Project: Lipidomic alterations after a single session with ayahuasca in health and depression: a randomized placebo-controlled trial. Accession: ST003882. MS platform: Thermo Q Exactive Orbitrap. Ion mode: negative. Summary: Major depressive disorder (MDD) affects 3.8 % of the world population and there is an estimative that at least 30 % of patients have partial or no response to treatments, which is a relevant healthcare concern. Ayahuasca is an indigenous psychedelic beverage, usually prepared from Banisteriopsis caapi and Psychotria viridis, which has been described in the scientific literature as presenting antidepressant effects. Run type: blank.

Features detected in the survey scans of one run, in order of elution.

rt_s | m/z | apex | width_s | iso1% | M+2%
697 | 473.283 | 3.6e5 | 10 | - | -
697 | 495.224 | 1.7e5 | 8 | - | -
698 | 281.175 | 2.3e5 | 11 | - | -
698 | 509.353 | 2.2e5 | 16 | - | -
698 | 144.111 | 2.1e5 | 18 | - | -
698 | 577.593 | 2.1e5 | 15 | - | -
698 | 760.799 | 1.9e5 | 6 | - | -
698 | 377.182 | 1.8e5 | 7 | - | -
698 | 224.023 | 1.8e5 | 9 | - | -
698 | 443.045 | 1.7e5 | 7 | - | -
698 | 151.076 | 1.7e5 | 9 | - | -
699 | 297.135 | 2.6e5 | 24 | - | -
699 | 410.163 | 2.4e5 | 16 | - | -
699 | 159.103 | 2.4e5 | 15 | - | -
699 | 591.608 | 2.3e5 | 8 | - | -
699 | 194.989 | 2.3e5 | 6 | - | -
699 | 311.223 | 2.2e5 | 23 | - | -
699 | 365.236 | 2.2e5 | 22 | - | -
699 | 441.018 | 2.1e5 | 6 | - | -
699 | 371.244 | 1.8e5 | 14 | - | -
699 | 173.082 | 3.5e5 | 109 | - | -
699 | 507.478 | 3.4e5 | 87 | - | -
699 | 787.827 | 2.5e5 | 6 | - | -
699 | 377.967 | 2.0e5 | 9 | - | -
700 | 178.978 | 2.6e5 | 28 | - | -
700 | 495.442 | 2.6e5 | 16 | - | -
700 | 355.176 | 2.6e5 | 16 | - | -
700 | 687.572 | 2.2e5 | 4 | - | -
701 | 418.216 | 2.0e5 | 3 | - | -
701 | 489.233 | 1.5e5 | 4 | - | -
702 | 108.996 | 2.8e5 | 22 | - | -
702 | 409.405 | 2.7e5 | 25 | - | -
702 | 459.224 | 2.1e5 | 9 | - | -
702 | 447.224 | 3.5e5 | 67 | - | -
702 | 381.374 | 3.4e5 | 63 | - | -
702 | 517.301 | 2.7e5 | 67 | - | -
702 | 432.951 | 2.1e5 | 17 | - | -
702 | 436.183 | 1.9e5 | 9 | - | -
702 | 341.223 | 1.8e5 | 6 | - | -
703 | 287.187 | 3.7e5 | 90 | - | -
703 | 217.014 | 3.5e5 | 5 | - | -
703 | 389.291 | 2.9e5 | 9 | - | -
703 | 126.905 | 2.6e5 | 6 | - | -
703 | 419.240 | 1.9e5 | 17 | - | -
703 | 297.170 | 1.9e5 | 9 | - | -
703 | 353.174 | 1.7e5 | 4 | - | -
703 | 467.374 | 1.6e5 | 6 | - | -
704 | 429.249 | 3.8e5 | 56 | - | -
704 | 313.275 | 2.9e5 | 33 | - | -
704 | 216.995 | 2.6e5 | 6 | - | -
704 | 457.999 | 2.4e5 | 18 | - | -
704 | 317.124 | 2.3e5 | 36 | - | -
704 | 391.234 | 2.1e5 | 11 | - | -
704 | 367.153 | 3.2e5 | 108 | - | -
704 | 321.155 | 3.0e5 | 80 | - | -
704 | 475.291 | 2.7e5 | 34 | - | -
704 | 112.077 | 2.5e5 | 93 | - | -
704 | 198.976 | 2.3e5 | 21 | - | -
704 | 187.061 | 2.2e5 | 3 | - | -
704 | 335.127 | 2.0e5 | 8 | - | -
704 | 216.918 | 1.7e5 | 14 | - | -
704 | 467.206 | 1.7e5 | 3 | - | -
705 | 383.280 | 3.5e5 | 69 | - | -
705 | 343.212 | 2.9e5 | 76 | - | -
705 | 385.223 | 2.9e5 | 9 | - | -
705 | 489.191 | 2.4e5 | 32 | - | -
705 | 387.239 | 2.0e5 | 6 | - | -
706 | 369.128 | 3.3e5 | 29 | - | -
706 | 519.149 | 2.9e5 | 19 | - | -
706 | 351.252 | 2.2e5 | 14 | - | -
706 | 349.142 | 2.1e5 | 5 | - | -
706 | 377.182 | 2.1e5 | 8 | - | -
706 | 427.306 | 2.1e5 | 14 | - | -
706 | 427.234 | 1.9e5 | 7 | - | -
706 | 843.889 | 1.6e5 | 4 | - | -
707 | 231.124 | 2.2e5 | 14 | - | -
708 | 311.127 | 2.4e5 | 13 | - | -
708 | 353.199 | 2.1e5 | 6 | - | -
708 | 465.987 | 1.8e5 | 7 | - | -
709 | 253.144 | 3.3e5 | 94 | - | -
709 | 206.995 | 3.2e5 | 94 | - | -
709 | 369.192 | 2.1e5 | 15 | - | -
709 | 280.979 | 3.8e5 | 73 | - | -
709 | 471.260 | 2.0e5 | 24 | - | -
710 | 313.130 | 3.2e5 | 39 | - | -
710 | 387.166 | 2.9e5 | 107 | - | -
710 | 451.211 | 2.7e5 | 30 | - | -
710 | 208.016 | 2.2e5 | 19 | - | -
711 | 461.276 | 2.9e5 | 59 | - | -
711 | 464.015 | 2.3e5 | 16 | - | -
711 | 211.059 | 2.2e5 | 9 | - | -
711 | 668.602 | 2.2e5 | 24 | - | -
711 | 353.306 | 2.1e5 | 9 | - | -
711 | 351.158 | 2.0e5 | 5 | - | -
711 | 199.053 | 1.6e5 | 4 | - | -
712 | 503.286 | 3.3e5 | 85 | - | -
712 | 255.160 | 2.9e5 | 84 | - | -
712 | 389.290 | 2.4e5 | 5 | - | -
712 | 669.296 | 2.2e5 | 5 | - | -
712 | 267.233 | 2.1e5 | 9 | - | -
712 | 126.905 | 1.9e5 | 11 | - | -
712 | 477.325 | 1.9e5 | 7 | - | -
712 | 627.018 | 1.9e5 | 14 | - | -
712 | 417.250 | 3.6e5 | 85 | - | -
712 | 285.171 | 3.3e5 | 72 | - | -
712 | 687.572 | 3.0e5 | 12 | - | -
712 | 477.270 | 2.9e5 | 71 | - | -
712 | 214.153 | 2.9e5 | 69 | - | -
712 | 283.118 | 2.8e5 | 73 | - | -
712 | 409.332 | 2.6e5 | 36 | - | -
712 | 670.574 | 2.6e5 | 17 | - | -
712 | 214.109 | 2.6e5 | 7 | - | -
712 | 131.071 | 2.5e5 | 11 | - | -
712 | 329.197 | 2.5e5 | 57 | - | -
712 | 501.271 | 2.4e5 | 29 | - | -
712 | 137.061 | 2.1e5 | 4 | - | -
712 | 297.207 | 2.1e5 | 13 | - | -
712 | 425.364 | 1.9e5 | 6 | - | -
712 | 443.301 | 1.7e5 | 7 | - | -
713 | 229.181 | 3.4e5 | 83 | - | -
713 | 257.176 | 3.2e5 | 95 | - | -
713 | 150.002 | 3.0e5 | 12 | - | -
713 | 139.076 | 2.8e5 | 90 | - | -
713 | 621.001 | 2.8e5 | 62 | - | -
713 | 401.254 | 2.8e5 | 50 | - | -
713 | 125.097 | 2.7e5 | 114 | - | -
713 | 392.157 | 2.7e5 | 13 | - | -
713 | 359.244 | 2.6e5 | 40 | - | -
713 | 450.198 | 2.3e5 | 17 | - | -
713 | 117.056 | 2.2e5 | 9 | - | -
713 | 618.299 | 2.1e5 | 6 | - | -
713 | 495.225 | 1.9e5 | 6 | - | -
713 | 373.150 | 1.8e5 | 14 | - | -
713 | 413.254 | 1.7e5 | 7 | - | -
714 | 309.174 | 3.8e5 | 89 | - | -
714 | 373.223 | 3.7e5 | 73 | - | -
714 | 397.332 | 3.5e5 | 71 | - | -
714 | 299.223 | 3.0e5 | 73 | - | -
714 | 445.208 | 2.9e5 | 44 | - | -
714 | 141.011 | 2.9e5 | 10 | - | -
714 | 159.103 | 2.6e5 | 78 | - | -
714 | 467.374 | 2.5e5 | 9 | - | -
714 | 469.158 | 2.4e5 | 16 | - | -
714 | 285.244 | 1.8e5 | 8 | - | -
715 | 419.228 | 3.8e5 | 95 | - | -
715 | 367.285 | 3.6e5 | 78 | - | -
715 | 216.992 | 3.4e5 | 7 | - | -
715 | 270.252 | 3.3e5 | 68 | - | -
715 | 311.150 | 3.2e5 | 59 | - | -
715 | 311.223 | 3.1e5 | 69 | - | -
715 | 391.234 | 2.5e5 | 6 | - | -
715 | 337.142 | 2.3e5 | 6 | - | -
715 | 385.296 | 2.2e5 | 12 | - | -
715 | 141.012 | 2.0e5 | 10 | - | -
715 | 447.271 | 1.9e5 | 4 | - | -
715 | 499.291 | 1.8e5 | 6 | - | -
715 | 385.187 | 3.6e5 | 83 | - | -
715 | 473.239 | 3.2e5 | 77 | - | -
715 | 385.260 | 3.0e5 | 46 | - | -
715 | 264.161 | 2.9e5 | 11 | - | -
715 | 355.176 | 2.8e5 | 44 | - | -
715 | 377.218 | 2.4e5 | 66 | - | -
715 | 447.259 | 2.1e5 | 6 | - | -
716 | 425.327 | 3.0e5 | 56 | - | -
716 | 411.179 | 2.9e5 | 103 | - | -
716 | 549.525 | 2.9e5 | 54 | - | -
716 | 353.173 | 2.6e5 | 17 | - | -
716 | 351.252 | 2.6e5 | 6 | - | -
716 | 400.998 | 2.2e5 | 21 | - | -
716 | 165.067 | 2.2e5 | 32 | - | -
717 | 199.134 | 3.8e5 | 84 | - | -
717 | 151.040 | 3.8e5 | 84 | - | -
717 | 245.139 | 3.0e5 | 97 | - | -
717 | 253.107 | 2.9e5 | 42 | - | -
717 | 319.140 | 2.7e5 | 41 | - | -
717 | 385.223 | 2.5e5 | 40 | - | -
717 | 423.421 | 2.4e5 | 24 | - | -
717 | 431.265 | 2.1e5 | 14 | - | -
717 | 170.911 | 2.0e5 | 6 | - | -
717 | 206.155 | 1.7e5 | 5 | - | -
717 | 529.301 | 1.6e5 | 6 | - | -
717 | 297.135 | 3.1e5 | 36 | - | -
717 | 479.323 | 2.4e5 | 10 | - | -
717 | 355.213 | 2.3e5 | 27 | - | -
717 | 397.224 | 2.3e5 | 22 | - | -
717 | 280.040 | 2.2e5 | 6 | - | -
718 | 453.395 | 3.5e5 | 63 | - | -
718 | 457.245 | 3.3e5 | 120 | - | -
718 | 357.156 | 3.1e5 | 46 | - | -
718 | 487.291 | 2.8e5 | 93 | - | -
718 | 515.322 | 2.6e5 | 16 | - | -
718 | 135.045 | 2.4e5 | 37 | - | -
718 | 467.206 | 2.3e5 | 22 | - | -
718 | 461.312 | 1.9e5 | 7 | - | -
719 | 256.200 | 3.8e5 | 31 | - | -
719 | 409.405 | 2.4e5 | 20 | - | -
719 | 279.164 | 2.3e5 | 10 | - | -
719 | 245.176 | 1.9e5 | 14 | - | -
719 | 351.158 | 1.8e5 | 4 | - | -
720 | 419.265 | 2.9e5 | 21 | - | -
